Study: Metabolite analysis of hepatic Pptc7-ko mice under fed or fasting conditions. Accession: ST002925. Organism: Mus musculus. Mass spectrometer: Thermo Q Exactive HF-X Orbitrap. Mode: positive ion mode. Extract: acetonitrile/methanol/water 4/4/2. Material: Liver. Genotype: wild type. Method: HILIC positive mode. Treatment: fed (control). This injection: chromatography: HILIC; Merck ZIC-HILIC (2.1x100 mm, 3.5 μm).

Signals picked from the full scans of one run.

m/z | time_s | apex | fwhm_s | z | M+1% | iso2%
126.094 | 1481 | 9.3e5 | 21 | - | - | -
123.750 | 1481 | 5.1e5 | 7 | - | - | -
95.056 | 1481 | 7.2e5 | 26 | - | - | -
148.074 | 1481 | 4.2e5 | 15 | - | - | -
95.061 | 1482 | 3.3e6 | 3 | - | - | -
93.045 | 1482 | 3.0e6 | 11 | - | - | -
100.040 | 1482 | 2.5e6 | 17 | - | - | -
97.076 | 1482 | 2.5e6 | 2 | - | - | -
134.071 | 1482 | 2.1e6 | 6 | - | - | -
122.071 | 1482 | 2.0e6 | 2 | - | - | -
84.056 | 1482 | 1.9e6 | 38 | - | - | -
108.056 | 1482 | 1.5e6 | 9 | - | - | -
175.098 | 1482 | 1.4e6 | 2 | - | - | -
160.074 | 1482 | 1.2e6 | 4 | - | - | -
106.040 | 1482 | 1.2e6 | 3 | - | - | -
137.082 | 1482 | 1.2e6 | 8 | - | - | -
110.071 | 1482 | 1.0e6 | 2 | - | - | -
109.076 | 1482 | 8.9e5 | 2 | - | - | -
147.066 | 1482 | 8.5e5 | 4 | - | - | -
80.050 | 1482 | 8.3e5 | 3 | - | - | -
69.045 | 1482 | 8.2e5 | 2 | - | - | -
80.037 | 1482 | 8.1e5 | 5 | - | - | -
200.093 | 1482 | 7.8e5 | 2 | - | - | -
159.066 | 1482 | 7.6e5 | 3 | - | - | -
173.082 | 1482 | 7.5e5 | 2 | - | - | -
190.108 | 1482 | 5.6e5 | 8 | - | - | -
188.093 | 1482 | 4.9e5 | 5 | - | - | -
135.067 | 1482 | 4.2e5 | 6 | - | - | -
146.071 | 1482 | 4.1e5 | 6 | - | - | -
121.076 | 1482 | 3.4e5 | 4 | - | - | -
123.055 | 1482 | 5.9e5 | 9 | - | - | -
83.061 | 1484 | 3.3e6 | 2 | - | - | -
123.749 | 1488 | 5.7e5 | 5 | - | - | -
84.056 | 1489 | 1.6e6 | 7 | - | - | -
98.048 | 1491 | 4.3e6 | 6 | - | - | -
83.061 | 1491 | 4.1e6 | 3 | - | - | -
99.056 | 1491 | 3.8e6 | 7 | - | - | -
69.045 | 1491 | 7.7e5 | 2 | - | - | -
124.426 | 1492 | 7.6e5 | 12 | - | - | -
126.094 | 1496 | 8.3e5 | 8 | - | - | -
83.061 | 1497 | 3.4e6 | 6 | - | - | -
